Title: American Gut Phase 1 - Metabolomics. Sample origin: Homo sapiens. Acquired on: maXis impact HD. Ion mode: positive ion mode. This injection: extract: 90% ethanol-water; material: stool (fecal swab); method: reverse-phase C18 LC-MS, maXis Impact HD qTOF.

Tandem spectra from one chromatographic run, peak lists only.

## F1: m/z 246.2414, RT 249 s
107.0570, 61.1
123.1212, 88.9
124.0859, 63.9
154.1275, 66.7
175.0805, 80.6
177.0995, 80.6
193.0410, 97.2
207.1440, 100.0
214.8841, 44.4
217.0436, 83.3

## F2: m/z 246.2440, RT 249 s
83.0862, 9.7
88.0744, 5.8
98.9829, 7.1
124.0844, 11.9
184.1839, 8.5
191.0804, 6.1
199.0850, 7.5
199.9729, 6.8
203.2145, 5.8
228.2339, 14.4
246.2413, 100.0

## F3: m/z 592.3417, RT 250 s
87.0451, 63.9
89.0598, 93.1
117.0665, 43.1
119.0862, 44.4
133.0843, 98.6
175.1077, 43.1
177.1112, 100.0
199.1321, 68.1
215.1226, 55.6
221.1169, 68.1
226.1092, 48.6
293.1135, 52.8
304.1649, 41.7
385.1856, 41.7
479.2459, 58.3
533.2022, 50.0
573.4406, 43.1
592.3345, 77.8

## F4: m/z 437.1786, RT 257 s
81.0671, 4.2
157.1056, 4.4
159.0798, 4.3
160.0915, 4.2
175.1095, 9.7
176.1169, 5.9
235.1341, 31.7
299.1797, 5.3
317.1364, 15.4
318.1373, 6.9
322.2204, 4.9
363.2789, 4.7
365.2821, 5.7
377.1561, 24.9
383.2939, 4.2
392.3803, 5.3
399.2915, 6.2
437.1802, 100.0

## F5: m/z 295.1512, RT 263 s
107.0849, 10.4
121.0644, 4.0
133.0961, 8.6
151.1083, 5.2
153.1268, 4.0
175.1101, 5.9
197.1254, 8.1
207.1011, 9.5
209.1850, 4.0
223.1121, 4.8
235.1171, 7.8
253.2103, 4.0
261.1223, 7.6
293.1392, 5.0
295.1535, 100.0

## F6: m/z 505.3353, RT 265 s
109.0986, 1.3
145.1014, 1.3
146.0964, 1.4
147.1178, 1.8
187.1579, 1.4
188.1035, 1.7
191.7679, 1.9
221.1355, 1.7
229.1315, 1.3
263.1725, 1.2
285.9751, 1.7
361.2798, 1.2
374.2502, 1.7
477.9991, 1.2
487.5544, 1.2
489.1529, 1.2
502.2874, 1.8
505.3351, 100.0

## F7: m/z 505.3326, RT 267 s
95.0135, 4.3
115.0496, 6.1
154.9815, 2.9
161.1241, 3.2
176.1013, 3.4
188.1542, 3.5
225.0179, 3.1
230.1082, 3.1
265.1926, 3.4
283.1670, 4.3
285.0843, 3.7
292.2268, 2.9
371.2579, 3.0
424.2441, 3.0
453.1959, 3.3
469.2286, 3.4
469.3454, 3.3
505.3353, 100.0

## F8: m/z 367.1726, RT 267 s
80.9464, 7.1
107.0870, 10.4
121.1036, 16.1
135.0740, 9.3
144.1145, 8.5
146.0217, 9.6
159.0866, 9.6
217.1669, 6.3
245.1592, 7.1
247.1259, 16.1
277.0941, 7.6
277.2108, 9.0
307.1470, 9.8
308.1568, 15.0
322.1846, 8.2
322.8207, 8.7
365.1379, 10.4
367.1758, 100.0

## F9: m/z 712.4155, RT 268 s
89.0599, 15.8
122.1000, 6.7
127.0644, 8.0
143.1106, 7.1
229.1334, 9.9
283.2404, 8.9
356.2825, 6.7
415.0954, 6.9
439.2469, 8.0
560.8287, 6.9
595.3349, 7.1
595.3672, 8.6
627.4250, 9.3
669.0004, 7.3
669.3559, 6.9
705.4545, 7.1
709.3113, 7.1
712.4174, 100.0

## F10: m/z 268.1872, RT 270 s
93.0729, 5.6
95.0428, 5.6
123.0440, 6.4
133.1023, 6.2
175.1399, 6.9
176.0196, 7.2
181.0862, 8.5
191.0689, 4.6
193.0837, 12.8
251.1599, 7.7
251.1913, 9.7
268.1869, 100.0

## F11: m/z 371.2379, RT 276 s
121.0629, 10.2
149.0558, 9.9
171.9639, 8.7
177.0664, 8.2
177.1258, 15.5
223.0156, 9.9
237.1494, 21.9
281.2450, 11.4
298.8493, 9.3
333.0100, 9.9
336.2209, 9.6
339.0026, 14.6
352.3299, 9.6
355.2689, 15.7
361.2637, 11.4
369.1860, 11.1
369.2209, 9.0
371.2405, 100.0

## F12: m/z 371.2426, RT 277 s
131.0853, 5.3
153.1220, 6.4
169.1587, 6.8
169.9931, 10.0
177.1247, 13.9
191.0466, 6.8
237.1449, 7.5
251.0880, 6.8
298.8360, 6.6
305.0895, 5.8
311.1650, 6.0
326.8210, 5.1
329.1925, 9.0
331.9932, 5.1
346.1969, 5.1
369.1902, 8.3
369.2235, 9.8
371.2398, 100.0

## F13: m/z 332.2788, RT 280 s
107.0681, 10.0
118.0863, 53.5
146.0798, 7.2
149.1313, 10.6
151.1109, 7.8
163.1126, 8.4
164.0922, 13.6
165.0514, 6.4
181.1646, 7.5
183.1414, 7.2
223.0616, 7.8
261.1130, 8.1
277.2092, 8.6
279.2327, 8.6
295.1893, 9.5
296.1891, 7.0
329.2508, 8.4
332.2768, 100.0

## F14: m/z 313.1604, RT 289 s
93.0693, 12.3
95.0832, 8.0
119.0823, 7.4
121.0941, 10.5
135.1149, 8.0
140.0481, 7.7
141.0931, 9.5
169.1647, 9.2
177.1641, 6.8
182.0910, 7.1
259.1288, 9.2
266.0691, 8.6
279.2287, 9.5
291.1194, 6.8
292.9537, 8.9
294.1636, 8.9
311.2156, 13.5
313.1620, 100.0

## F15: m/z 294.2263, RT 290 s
81.0734, 9.3
83.0817, 4.9
93.0709, 6.5
107.0503, 4.4
127.1141, 7.6
133.0817, 7.8
169.1249, 7.2
171.1382, 100.0
171.8849, 5.5
172.1397, 22.6
173.0909, 4.9
204.1198, 7.4
206.1059, 5.3
235.2160, 8.6
258.2012, 6.3
263.1065, 5.3
267.0496, 5.7
278.7137, 7.0

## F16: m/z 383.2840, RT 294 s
127.1112, 1.1
133.0856, 1.3
171.1383, 100.0
172.1413, 13.2
239.1442, 1.1
365.2547, 11.2
366.2580, 2.3

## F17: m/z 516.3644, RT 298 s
89.0591, 3.9
133.0859, 4.5
171.1380, 100.0
172.1410, 11.5
177.1109, 2.7
303.2162, 1.8
497.3320, 17.9
498.3346, 4.9
514.3588, 25.2
516.3680, 2.0

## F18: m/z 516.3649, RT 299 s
89.0594, 3.7
133.0856, 4.2
171.1379, 100.0
172.1416, 11.0
173.1437, 1.1
177.1121, 1.9
303.2173, 1.6
375.1978, 1.1
497.3335, 19.3
498.3366, 4.7
514.3588, 23.3
516.3644, 1.2

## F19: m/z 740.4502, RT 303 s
171.1367, 5.2
172.1414, 2.0
595.3254, 4.7
736.4940, 1.6
737.5012, 2.3
740.4489, 100.0

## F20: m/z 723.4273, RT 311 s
89.0591, 2.9
144.1014, 3.3
236.1975, 3.1
309.2782, 2.9
371.2458, 3.7
405.1599, 7.9
408.2710, 3.2
411.2494, 100.0
412.2510, 24.2
413.2642, 12.7
430.2615, 2.9
617.3292, 2.9
638.2319, 4.4
667.3573, 2.9
693.3787, 3.1
700.3580, 4.9
721.3203, 3.8
721.4550, 8.0

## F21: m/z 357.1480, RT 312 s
123.1188, 6.4
135.1120, 7.5
142.0038, 6.7
143.0713, 7.0
149.1349, 14.8
155.1071, 6.7
184.2036, 7.0
191.0633, 6.1
198.1403, 6.1
201.1641, 6.4
206.1521, 8.9
249.2211, 8.4
287.1497, 8.9
332.1960, 20.6
333.1817, 12.5
339.2027, 7.0
355.2635, 6.4
357.1478, 100.0

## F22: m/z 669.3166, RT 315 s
133.0853, 11.5
171.1200, 8.4
245.1890, 6.1
281.1665, 5.6
336.1687, 7.3
343.1386, 12.9
357.0796, 8.4
357.1492, 100.0
358.1439, 14.5
377.1255, 5.8
398.1604, 6.3
489.3411, 13.5
530.3499, 7.3
611.2958, 5.8
666.0519, 6.5
666.9817, 8.4
667.4409, 11.5
669.3102, 18.5

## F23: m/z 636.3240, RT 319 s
95.0882, 22.7
96.0869, 31.5
145.1020, 48.6
167.1040, 24.9
171.1195, 30.9
199.1465, 100.0
257.1855, 29.8
259.1725, 72.9
317.2118, 52.5
319.1882, 55.8
459.2399, 29.3
519.2567, 53.6
557.2896, 27.1
559.2783, 89.5
561.3071, 27.1
579.2823, 76.8
581.2587, 49.7
633.3828, 32.6

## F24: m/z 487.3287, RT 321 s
89.0618, 8.9
131.0853, 10.3
133.1040, 8.7
152.0025, 10.0
175.1463, 13.4
233.1916, 14.7
245.1600, 8.0
299.2532, 9.6
377.8734, 8.0
383.0968, 8.5
413.2664, 15.6
419.1893, 11.4
421.1354, 14.3
426.1315, 12.7
442.1913, 20.3
444.1436, 21.7
485.3103, 8.5
487.3252, 100.0

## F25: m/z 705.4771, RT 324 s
135.1169, 4.7
147.1158, 4.1
149.1306, 5.0
163.1488, 3.7
175.1457, 5.8
215.1806, 5.8
225.1627, 3.6
247.1676, 4.5
275.1952, 3.9
276.2097, 3.8
337.2507, 4.3
339.2653, 6.1
355.2610, 10.6
357.2795, 100.0
358.2840, 23.3
373.2747, 8.4
375.2873, 8.1
703.4396, 5.4

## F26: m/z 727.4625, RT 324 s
89.0592, 4.6
115.0589, 4.3
129.0659, 4.6
274.2005, 4.6
323.2562, 12.9
357.2763, 4.6
358.2750, 3.7
371.1728, 6.6
397.2764, 3.8
413.2667, 20.6
414.2809, 4.9
415.2820, 100.0
416.2839, 18.2
433.2899, 18.1
434.2949, 8.3
701.3394, 4.2
724.3279, 7.8
725.3373, 13.0

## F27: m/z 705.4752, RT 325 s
161.1320, 6.6
173.1304, 5.5
181.1231, 6.3
207.1355, 6.6
223.1688, 5.4
267.1762, 5.5
337.2538, 13.0
339.2668, 10.0
355.2622, 37.4
356.2701, 10.6
357.1397, 5.7
357.2784, 100.0
358.2804, 29.3
359.2825, 9.3
371.1555, 6.1
373.2733, 37.0
374.2728, 9.8
703.4153, 6.7

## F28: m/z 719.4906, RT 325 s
133.0869, 10.2
147.1189, 9.0
161.1321, 7.4
171.1365, 14.5
177.1265, 8.4
183.1132, 7.6
199.1433, 7.4
211.1487, 6.7
337.2540, 12.8
355.2601, 30.4
356.2662, 7.4
357.2790, 100.0
358.2857, 19.3
371.1694, 8.2
373.2775, 16.8
374.2778, 10.3
375.2866, 8.9
717.4785, 10.8

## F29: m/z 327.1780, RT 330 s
91.0572, 7.0
92.0556, 6.8
102.1105, 9.7
133.0843, 6.5
145.1024, 6.5
149.1380, 7.7
185.0297, 5.6
203.0349, 10.1
204.0400, 6.8
206.1581, 6.8
207.1769, 8.2
225.1919, 7.7
241.0850, 6.5
271.1669, 5.6
282.2750, 10.9
309.2495, 8.2
325.1587, 24.2
327.1776, 100.0

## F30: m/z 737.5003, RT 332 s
97.0659, 5.8
124.0345, 5.8
131.0871, 9.2
297.1887, 14.8
419.1760, 6.4
435.2311, 7.9
439.2066, 6.1
559.2604, 7.4
561.3050, 12.7
615.3667, 6.9
677.8381, 7.1
679.2923, 9.3
681.2274, 6.6
693.0511, 7.2
734.3609, 6.1
734.4156, 7.1
735.3507, 9.6
737.5073, 100.0

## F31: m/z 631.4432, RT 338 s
89.0594, 4.3
133.0853, 6.1
177.1124, 2.8
199.1693, 100.0
200.1732, 13.5
201.1747, 1.9
463.2574, 1.2
613.4152, 10.3
614.4184, 3.2
615.4244, 1.1
631.4465, 14.5

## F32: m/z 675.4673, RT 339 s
89.0589, 4.7
133.0852, 7.4
177.1112, 2.4
199.1693, 100.0
200.1735, 12.1
243.1973, 1.1
331.2485, 1.0
507.2792, 1.5
657.4401, 7.2
658.4493, 2.5
675.4709, 16.2

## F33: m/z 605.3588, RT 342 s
133.0849, 5.0
159.0790, 3.5
161.1313, 2.9
173.0548, 3.2
183.0986, 3.3
188.1079, 4.4
277.2259, 3.4
280.1563, 3.5
341.0816, 3.3
345.2500, 3.1
417.2822, 2.8
429.2159, 3.0
547.2374, 3.1
547.3488, 3.4
576.6671, 3.1
603.3688, 3.7
603.4202, 5.7
605.3516, 100.0

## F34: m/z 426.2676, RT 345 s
120.0457, 13.7
149.0279, 24.4
149.0664, 11.1
159.1192, 12.4
161.0977, 10.7
166.0522, 100.0
166.0973, 14.7
187.0831, 15.6
193.0898, 24.8
264.8692, 13.4
297.2369, 13.0
362.2697, 53.8
363.2735, 17.9
385.1694, 16.6
387.3795, 11.1
401.1733, 13.0
419.1917, 11.1
426.2675, 46.9

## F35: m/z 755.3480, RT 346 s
119.0875, 7.6
133.0865, 7.7
169.1026, 7.6
170.1025, 9.3
314.2212, 9.2
371.1686, 12.9
395.2223, 15.4
515.2557, 7.4
573.3044, 12.2
633.3130, 9.5
634.3314, 8.3
635.3132, 11.4
636.3024, 9.6
693.3419, 11.4
695.3228, 26.1
751.3876, 7.3
753.3641, 68.3
755.3456, 100.0

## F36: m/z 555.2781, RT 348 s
87.0548, 7.6
177.1189, 7.0
185.1221, 11.0
199.1678, 8.1
200.1312, 7.2
263.2417, 7.2
319.1572, 8.7
435.3083, 7.4
442.1899, 7.8
473.3376, 8.3
474.3439, 10.8
474.9698, 10.5
493.2783, 15.2
495.2549, 14.6
509.8533, 8.1
553.2920, 16.1
553.3386, 21.3
555.2806, 100.0

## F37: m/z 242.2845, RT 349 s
164.9538, 5.2
185.0967, 6.4
239.8943, 4.9
242.2856, 100.0

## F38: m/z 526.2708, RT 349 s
89.0606, 13.3
119.0865, 19.0
133.1019, 16.1
147.1159, 14.4
199.1604, 9.0
203.1792, 30.6
345.2044, 45.7
403.2453, 12.6
405.2239, 62.9
406.2336, 10.3
412.1633, 9.7
463.2669, 15.6
464.2740, 11.1
465.2431, 100.0
466.2504, 16.4
523.2875, 63.1
524.2888, 37.9
526.2736, 74.7

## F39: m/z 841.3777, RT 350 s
171.1372, 25.9
195.1203, 15.3
340.2433, 15.6
371.1560, 15.9
385.1843, 20.9
396.2466, 14.0
541.2709, 15.3
601.3385, 15.3
661.3243, 15.3
719.4887, 17.3
779.3937, 23.9
781.3696, 42.2
782.3688, 20.9
837.3903, 46.5
838.3748, 15.0
838.5023, 22.3
839.3999, 81.7
841.3817, 100.0

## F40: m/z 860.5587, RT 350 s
85.1035, 15.7
89.0606, 34.5
144.0772, 24.2
171.1370, 100.0
173.0859, 20.6
183.1182, 19.3
215.1297, 25.6
216.1310, 28.2
402.2662, 18.8
441.8549, 22.4
518.3217, 43.5
574.2969, 16.1
580.6545, 16.1
771.1134, 15.7
781.5298, 18.8
830.9644, 17.9
858.9681, 15.7
860.5580, 68.2

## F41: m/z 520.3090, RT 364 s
105.0729, 9.5
119.0851, 8.7
129.0751, 7.2
133.0894, 9.2
135.1222, 7.9
147.1187, 23.4
203.1802, 100.0
204.1813, 8.3
291.1899, 6.8
323.2200, 13.5
383.2390, 12.2
384.2397, 6.5
403.2449, 6.4
442.2892, 7.8
443.2647, 39.8
444.2748, 6.3
449.1558, 6.4
465.2396, 7.6

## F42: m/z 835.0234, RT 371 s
87.0434, 4.6
89.0597, 27.4
117.0912, 4.3
131.0716, 4.2
133.0866, 27.2
175.0950, 8.0
177.1115, 11.0
199.1252, 5.6
221.1388, 6.9
227.2003, 100.0
228.2036, 14.0
247.2062, 12.9
291.2303, 10.2
451.2299, 6.3
639.3583, 5.5
832.5488, 28.6
833.0494, 30.3
835.0211, 51.1

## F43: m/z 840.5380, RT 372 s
89.0603, 1.3
133.0860, 1.6
227.2003, 4.2
228.2053, 3.0
639.3593, 2.8
836.5828, 2.7
837.4995, 6.1
837.5838, 1.7
838.0065, 5.4
838.5074, 3.3
839.0109, 1.7
840.5387, 100.0

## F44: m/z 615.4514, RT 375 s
89.0595, 4.8
133.0859, 5.4
177.1115, 2.0
227.2007, 100.0
228.2045, 14.1
229.2063, 1.6
359.2813, 1.0
419.2250, 1.3
597.4208, 11.1
598.4266, 4.4
615.4503, 12.7

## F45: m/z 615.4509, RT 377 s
89.0596, 4.3
133.0861, 5.1
177.1120, 2.3
227.2006, 100.0
228.2036, 15.9
229.2065, 1.4
419.2268, 1.4
597.4213, 11.2
598.4242, 4.3
615.4510, 12.7

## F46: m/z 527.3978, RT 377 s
89.0593, 3.3
133.0861, 3.6
177.1118, 1.5
227.2007, 100.0
228.2038, 15.4
229.2066, 1.8
509.3687, 14.2
510.3719, 4.8
527.3969, 4.3

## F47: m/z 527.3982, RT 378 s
89.0595, 2.9
133.0854, 3.4
177.1123, 1.5
227.2007, 100.0
228.2040, 16.4
229.2074, 1.7
509.3685, 15.2
510.3706, 4.4
527.3987, 5.1

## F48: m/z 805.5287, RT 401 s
89.0590, 2.9
133.0868, 2.3
185.1282, 3.2
186.1302, 2.2
190.1227, 2.9
199.1301, 3.1
227.2090, 2.2
245.2234, 2.5
309.2563, 5.5
369.2803, 4.4
749.4160, 3.9
751.3849, 2.3
785.5556, 2.3
801.5662, 3.2
803.0697, 2.2
803.4390, 2.4
804.0074, 7.6
805.5285, 100.0

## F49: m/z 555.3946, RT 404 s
89.0592, 4.5
133.0853, 2.0
147.1137, 1.5
177.1116, 2.0
221.1443, 1.6
227.2006, 100.0
228.2039, 16.8
232.1328, 1.2
233.1342, 1.4
253.2169, 1.5
255.2321, 15.2
256.2391, 2.6
257.2301, 1.6
509.3682, 3.0
513.3376, 1.3
552.8624, 1.7
553.3019, 7.1
555.3929, 12.9

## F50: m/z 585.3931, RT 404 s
89.0597, 4.1
103.0742, 4.0
133.0808, 2.3
135.1133, 2.6
147.1140, 2.4
227.2011, 28.4
228.2073, 2.2
229.2068, 2.8
255.2303, 6.4
256.2368, 2.3
401.2577, 2.8
461.2856, 2.6
462.2924, 5.2
467.2189, 2.4
522.3135, 4.2
582.3347, 13.8
583.3442, 9.7
585.3959, 100.0

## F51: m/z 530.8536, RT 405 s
89.0602, 7.3
133.0854, 7.7
177.1095, 10.1
188.1031, 4.4
243.1502, 3.2
255.2329, 100.0
256.2359, 22.9
275.1045, 3.1
293.2156, 4.2
303.1112, 3.9
333.1870, 4.1
399.2426, 3.4
406.7552, 3.0
457.2786, 18.3
522.3455, 13.5
522.8508, 5.3
529.2986, 82.3
530.8589, 6.2

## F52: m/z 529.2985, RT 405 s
80.0528, 5.7
85.1020, 3.9
89.0596, 15.0
124.0827, 4.0
133.0872, 9.9
255.2320, 100.0
256.2331, 7.2
315.2137, 3.5
457.2779, 22.8
459.2706, 3.7
509.4030, 4.9
519.8646, 3.7
522.3272, 3.6
522.8401, 9.5
526.3180, 4.2
526.3549, 4.0
527.3568, 5.7
529.2969, 77.0

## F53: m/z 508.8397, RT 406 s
89.0585, 3.9
133.0851, 9.7
134.0864, 2.3
144.0747, 2.4
166.0883, 2.2
177.1146, 5.3
188.1056, 2.0
210.1137, 2.8
211.2060, 4.0
227.2007, 100.0
228.2038, 9.8
255.2314, 60.0
256.2359, 10.6
337.2381, 3.0
465.3329, 4.0
500.3268, 4.6
507.2954, 4.2
508.8379, 2.1

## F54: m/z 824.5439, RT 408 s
255.2319, 3.2
256.2364, 2.2
257.2358, 1.3
595.3309, 3.0
820.5888, 2.3
824.5428, 100.0

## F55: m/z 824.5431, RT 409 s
255.2308, 4.2
256.2355, 2.4
595.3306, 2.6
820.5864, 2.0
824.5433, 100.0

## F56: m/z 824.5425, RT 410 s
255.2319, 3.3
256.2363, 3.2
257.2387, 1.2
595.3332, 2.7
820.5898, 2.1
821.5942, 1.6
824.5425, 100.0

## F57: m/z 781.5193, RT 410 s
551.3032, 1.3
779.5136, 100.0
781.5209, 10.7

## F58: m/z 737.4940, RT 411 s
735.4874, 100.0
737.4942, 10.3

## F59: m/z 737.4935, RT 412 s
507.2775, 1.1
735.4872, 100.0
737.4935, 10.6

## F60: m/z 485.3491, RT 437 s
87.0157, 8.7
135.1186, 8.0
143.1091, 7.4
146.0909, 8.0
166.0348, 7.1
175.1528, 10.6
220.1418, 8.3
232.1402, 11.0
283.2583, 9.9
320.1539, 11.3
347.1835, 9.9
351.2815, 7.6
386.2643, 5.7
420.7682, 6.4
429.3000, 6.2
482.4004, 12.4
483.3517, 8.5
485.3468, 100.0

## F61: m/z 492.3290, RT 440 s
81.0699, 2.5
85.1058, 2.7
89.0589, 15.6
122.0556, 2.4
123.1184, 2.4
133.0867, 12.5
144.0737, 5.5
171.1380, 13.9
239.2375, 6.0
255.2354, 2.8
281.2477, 2.6
283.2640, 100.0
284.2673, 22.0
309.1870, 2.3
373.7193, 2.3
435.3624, 2.4
489.3368, 2.3
490.4023, 2.7

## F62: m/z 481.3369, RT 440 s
81.0697, 2.7
86.1081, 2.5
87.0441, 3.5
89.0593, 21.8
97.1017, 3.6
111.0740, 2.7
123.1160, 3.7
124.0813, 2.9
133.0846, 28.1
177.1103, 14.9
178.1114, 2.9
205.1984, 3.3
221.1368, 4.0
283.2630, 100.0
284.2667, 36.0
285.2695, 3.6
339.2694, 2.5
479.3347, 44.4

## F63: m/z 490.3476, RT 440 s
85.1022, 3.6
89.0576, 6.8
109.1032, 3.0
133.0855, 10.7
153.1261, 2.7
166.0969, 4.6
171.1397, 7.3
188.1028, 5.0
199.1710, 3.1
210.1170, 2.9
221.1388, 2.8
239.2324, 5.1
255.2351, 4.4
283.1756, 5.0
283.2618, 100.0
284.2652, 23.1
285.2715, 3.3
488.8021, 3.9

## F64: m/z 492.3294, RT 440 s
89.0599, 5.9
90.0630, 1.8
95.0837, 2.9
123.1141, 2.0
133.0836, 6.5
177.1047, 2.7
188.1021, 2.4
200.1788, 1.8
210.1202, 3.3
221.1328, 1.6
232.1310, 3.2
239.2362, 7.4
283.2211, 2.4
283.2628, 100.0
284.2671, 16.4
285.2630, 1.8
307.2101, 1.8
489.7964, 1.8

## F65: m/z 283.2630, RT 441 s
81.0693, 8.7
84.0800, 9.7
100.0764, 16.7
109.1029, 8.3
114.0767, 10.8
170.1564, 8.7
177.1676, 12.2
195.1766, 10.4
213.8759, 9.0
242.2845, 6.9
263.2425, 6.6
264.2458, 7.6
265.2499, 6.6
283.2609, 100.0

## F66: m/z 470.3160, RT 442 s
83.0857, 3.7
89.0598, 8.5
95.0863, 5.4
133.0863, 4.9
166.0918, 4.5
167.1159, 3.6
177.1117, 5.0
188.1028, 5.5
237.2227, 3.1
239.2333, 8.3
283.2633, 100.0
284.2658, 19.0
285.2670, 5.2
333.1897, 3.8
351.7066, 3.1
415.3474, 3.6
425.3184, 2.9
470.3155, 12.9

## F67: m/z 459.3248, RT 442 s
83.0536, 2.5
89.0604, 17.7
90.0622, 3.2
95.0834, 3.9
133.0869, 20.2
134.0892, 2.9
137.1313, 2.5
147.9296, 2.1
155.0848, 2.2
177.1120, 11.5
199.1844, 2.1
221.2193, 2.7
239.2362, 2.5
283.2634, 100.0
284.2693, 25.8
307.2649, 1.9
457.3159, 2.5
457.3566, 9.4

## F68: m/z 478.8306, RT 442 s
81.0709, 2.1
89.0595, 6.0
95.0856, 1.8
131.0680, 2.3
133.0844, 16.3
159.1216, 1.9
177.1130, 10.0
199.1255, 2.3
199.1697, 4.0
210.1127, 1.9
262.1200, 1.8
265.1580, 1.7
283.2642, 100.0
283.3114, 2.9
284.2666, 19.9
351.2003, 2.3
362.2131, 2.2
465.2582, 1.6

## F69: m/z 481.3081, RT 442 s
85.1020, 2.1
89.0594, 11.1
95.0851, 1.9
99.1238, 1.3
124.0812, 1.4
133.0867, 12.7
171.1348, 1.3
177.1113, 7.1
199.1251, 1.8
219.1314, 1.3
239.2396, 1.3
265.1640, 1.9
283.2632, 53.1
284.2678, 12.2
285.2659, 1.2
351.2003, 1.3
479.3281, 3.1
481.3080, 100.0

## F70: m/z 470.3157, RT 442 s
81.0687, 2.4
83.0855, 2.9
87.0670, 1.8
89.0582, 6.4
98.9866, 1.8
109.1015, 3.3
124.0785, 1.9
133.0855, 5.1
144.0768, 4.3
177.1169, 4.2
188.1056, 4.0
210.1168, 4.2
221.1384, 5.3
239.2418, 2.6
283.2634, 100.0
284.2657, 18.3
285.2710, 5.0
470.3159, 14.6

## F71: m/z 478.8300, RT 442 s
81.0692, 2.6
85.1009, 2.9
87.0403, 2.5
89.0582, 11.9
133.0849, 13.9
151.0757, 2.9
172.1371, 3.7
177.0779, 3.5
177.1117, 3.2
197.0935, 2.5
206.1420, 2.8
221.2201, 4.3
239.2389, 5.2
255.2307, 3.8
283.2636, 100.0
284.2682, 21.2
345.3413, 2.9
473.0319, 2.6

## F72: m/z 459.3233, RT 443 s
85.0992, 4.0
89.0604, 25.5
95.0813, 3.0
133.0851, 21.9
134.0862, 3.6
155.0983, 2.6
177.1127, 27.2
221.1395, 4.6
239.2304, 4.9
283.2627, 100.0
284.2651, 21.8
285.2720, 6.4
286.2776, 2.3
307.2654, 5.1
310.3132, 2.5
340.2183, 2.8
457.2783, 2.6
457.3586, 5.8

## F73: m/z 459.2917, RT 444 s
89.0585, 27.2
107.0717, 3.8
124.0732, 3.3
131.0714, 5.9
133.0848, 29.3
155.1000, 3.5
171.1360, 9.6
177.1116, 16.9
232.1253, 4.1
239.2439, 3.3
283.2616, 80.6
284.2656, 17.1
285.2659, 9.2
307.2696, 5.4
427.0105, 3.7
457.2720, 3.7
457.3282, 4.9
459.2950, 100.0

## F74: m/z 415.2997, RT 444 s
81.0682, 5.4
89.0597, 30.3
90.0627, 6.0
95.0893, 7.6
109.0976, 4.9
119.0846, 10.5
132.0749, 5.5
133.0877, 11.7
177.1127, 28.1
221.1327, 5.2
235.2389, 7.3
239.2336, 6.9
240.2204, 5.2
283.2622, 100.0
284.2668, 21.5
285.2644, 7.5
355.2818, 6.1
413.3210, 11.7
